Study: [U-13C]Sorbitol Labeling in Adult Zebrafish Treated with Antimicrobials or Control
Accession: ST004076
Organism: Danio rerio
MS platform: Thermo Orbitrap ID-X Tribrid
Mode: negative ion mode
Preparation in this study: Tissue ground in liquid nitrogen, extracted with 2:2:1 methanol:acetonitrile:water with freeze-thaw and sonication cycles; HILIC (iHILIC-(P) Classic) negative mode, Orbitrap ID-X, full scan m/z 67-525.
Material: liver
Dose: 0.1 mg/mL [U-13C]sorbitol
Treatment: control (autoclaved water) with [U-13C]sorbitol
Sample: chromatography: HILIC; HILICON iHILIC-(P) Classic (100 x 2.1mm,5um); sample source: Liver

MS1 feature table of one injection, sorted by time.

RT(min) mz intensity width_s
8.42 118.051 8.2e3 4
8.42 147.031 5.6e3 5
8.42 120.039 4.1e3 3
8.42 123.925 3.7e3 5
8.42 128.035 3.4e3 11
8.43 125.007 9.8e4 7
8.43 89.025 1.3e4 3
8.43 500.055 1.2e4 5
8.43 106.980 7.5e3 4
8.44 203.019 3.5e3 5
8.44 123.596 3.1e3 4
8.45 624.067 2.1e4 6
8.45 501.048 1.9e4 6
8.45 99.009 1.0e4 9
8.46 250.025 5.6e4 6
8.46 250.021 1.5e4 8
8.46 749.083 5.8e3 6
8.46 150.024 8.9e3 8
8.46 374.038 8.6e3 6
8.46 80.965 4.2e3 5
8.46 128.002 3.1e3 6
8.47 150.023 1.7e4 7
8.47 81.953 8.1e3 8
8.47 106.981 7.5e3 7
8.47 521.034 3.5e3 4
8.47 253.013 3.3e3 5
8.47 128.008 3.1e3 8
8.48 203.056 2.4e4 4
8.48 127.007 1.6e4 6
8.48 173.424 6.9e3 7
8.48 130.088 6.0e3 4
8.48 124.421 3.9e3 4
8.48 249.006 3.8e3 8
8.48 112.053 3.2e3 3
8.49 106.982 3.3e3 4
8.50 124.012 4.6e4 10
8.50 131.035 1.3e4 8
8.50 249.015 1.2e4 2
8.50 206.010 1.2e4 18
8.50 114.937 4.1e3 5
8.51 124.020 9.8e3 4
8.51 249.035 4.5e3 9
8.52 89.025 9.6e3 4
8.52 126.006 6.3e3 12
8.52 245.043 5.0e3 10
8.54 245.046 3.3e3 8
8.57 123.999 5.8e3 2
8.57 123.964 5.4e3 10
8.60 141.019 6.8e3 11
8.61 120.039 4.8e3 5
8.61 87.009 4.0e3 4
8.62 88.041 1.9e4 7
8.63 279.077 3.1e3 11
8.65 119.976 1.6e4 10
8.65 99.009 4.8e3 6
8.67 124.991 6.0e3 10
8.67 129.056 5.8e3 15
8.68 112.999 5.6e3 13
8.68 157.125 3.4e3 11
8.69 255.235 9.9e3 7
8.70 120.038 1.4e4 9
8.70 122.976 6.3e3 10
8.70 118.051 3.6e3 13
8.70 228.993 3.3e3 8
8.70 96.976 3.3e3 5
8.70 75.009 3.1e3 4
8.71 127.051 9.8e3 2
8.71 134.895 3.8e3 11
8.72 254.016 2.8e4 8
8.72 141.020 8.3e3 15
8.72 134.865 4.1e3 34
8.72 115.041 3.1e3 5
8.73 83.025 5.2e3 5
8.73 160.061 4.3e3 9
8.73 99.009 4.2e3 7
8.74 208.985 6.2e3 8
8.74 156.992 4.7e3 7
8.75 271.004 2.1e4 8
8.76 365.136 6.6e3 8
8.77 270.076 4.4e3 8
8.77 208.987 4.2e3 8
8.77 87.009 3.4e3 4
8.78 134.866 6.9e3 15
8.79 292.059 1.0e4 8
8.79 75.009 3.5e3 4
8.80 74.025 5.4e4 2
8.80 103.041 7.5e3 3
8.80 94.981 4.2e3 4
8.80 119.977 3.1e3 8
8.81 227.067 7.6e3 12
8.81 101.025 4.4e3 8
8.81 193.072 3.3e3 8
8.82 116.072 4.7e3 2
8.82 181.038 3.2e3 12
8.83 165.041 9.6e4 7
8.83 128.036 8.8e4 12
8.83 89.025 6.4e4 5
8.83 291.131 2.4e4 7
8.83 313.113 1.9e4 8
8.83 227.065 1.3e4 13
8.83 347.104 9.1e3 10
8.83 112.052 5.7e3 5
8.84 136.863 3.4e3 10
8.84 101.072 3.3e3 10
8.84 208.059 3.1e3 12
8.85 203.020 5.3e3 11
8.85 487.179 3.5e3 7
8.85 125.901 3.4e3 12
8.85 211.001 3.2e3 11
8.86 145.067 1.1e4 12
8.86 203.022 3.3e3 10
8.86 239.115 3.3e3 8
8.87 116.935 5.2e3 6
8.87 208.057 5.2e3 13
8.88 118.993 4.7e3 11
8.88 120.039 4.4e3 6
8.89 131.035 8.7e4 10
8.89 255.235 7.0e3 6
8.89 87.045 4.1e3 11
8.89 154.066 3.4e3 17
8.90 132.868 1.3e4 24
8.90 109.041 7.4e3 6
8.90 175.026 5.0e3 5
8.92 155.065 8.1e3 26
8.92 230.039 5.0e3 13
8.93 104.035 4.7e4 6
8.93 114.936 3.2e4 19
8.95 146.046 6.2e4 7
8.95 308.099 1.3e4 8
8.95 141.013 3.4e3 4
8.96 109.041 9.6e3 13
8.97 254.016 5.9e4 8
8.97 106.041 1.7e4 16
8.97 226.996 1.7e4 9
8.97 236.004 7.3e3 12
8.97 99.009 4.8e3 9
8.98 217.057 3.6e3 9
8.99 96.970 9.2e3 12
8.99 99.020 4.6e3 14
9.00 89.025 1.0e5 4
9.00 73.030 3.1e4 17
9.00 320.092 1.9e4 7
9.00 88.041 4.2e3 15
9.00 134.895 4.0e3 10
9.00 116.928 3.1e3 15
9.01 146.966 3.9e4 8
9.01 94.981 3.7e4 11
9.01 102.056 3.4e3 16
9.03 114.936 6.4e4 6
9.03 179.056 5.0e3 10
9.04 156.998 3.5e3 15
9.05 141.020 9.3e3 18
9.05 239.077 7.1e3 9
9.06 115.004 3.2e4 3
9.07 211.001 4.2e3 15
9.07 214.048 4.0e3 8
9.08 114.936 7.3e4 5
9.08 141.020 7.3e3 21
9.08 96.970 4.8e3 5
9.09 116.935 2.8e4 15
9.09 175.027 1.8e4 4
9.09 114.020 1.4e4 7
9.10 113.036 4.8e4 7
9.10 175.020 1.4e4 6
9.10 200.050 1.2e4 9
9.10 120.038 9.6e3 5
9.10 110.986 5.1e3 4
9.10 174.077 4.3e3 11
9.10 127.015 3.5e3 5
9.11 114.936 7.5e4 16
9.11 213.049 3.3e3 8
9.12 175.020 2.1e4 2
9.12 177.030 6.7e3 4
9.12 260.002 6.4e3 13
9.12 95.025 4.2e3 19
9.12 175.017 3.9e3 8
9.12 141.014 3.5e3 4
9.12 289.019 3.3e3 3
9.13 238.021 9.7e4 4
9.14 289.017 3.7e3 10
9.15 115.004 9.9e4 10
9.15 352.061 4.8e3 8
9.18 87.009 5.6e4 11
9.18 351.058 4.7e4 7
9.18 175.029 4.3e4 11
9.18 373.039 6.7e3 8
9.18 174.017 6.4e3 13
9.19 175.028 3.6e4 3
9.19 83.025 5.3e3 4
9.19 115.041 3.1e3 12
9.20 148.061 5.5e3 10
9.20 260.004 4.0e3 5
9.20 257.028 3.8e3 9
9.21 78.959 5.4e4 5
9.21 175.031 1.3e4 7
9.21 273.022 5.5e3 10
9.21 71.014 5.4e3 10
9.22 74.025 1.5e4 8
9.22 116.072 3.8e3 2
9.23 175.030 2.7e4 7
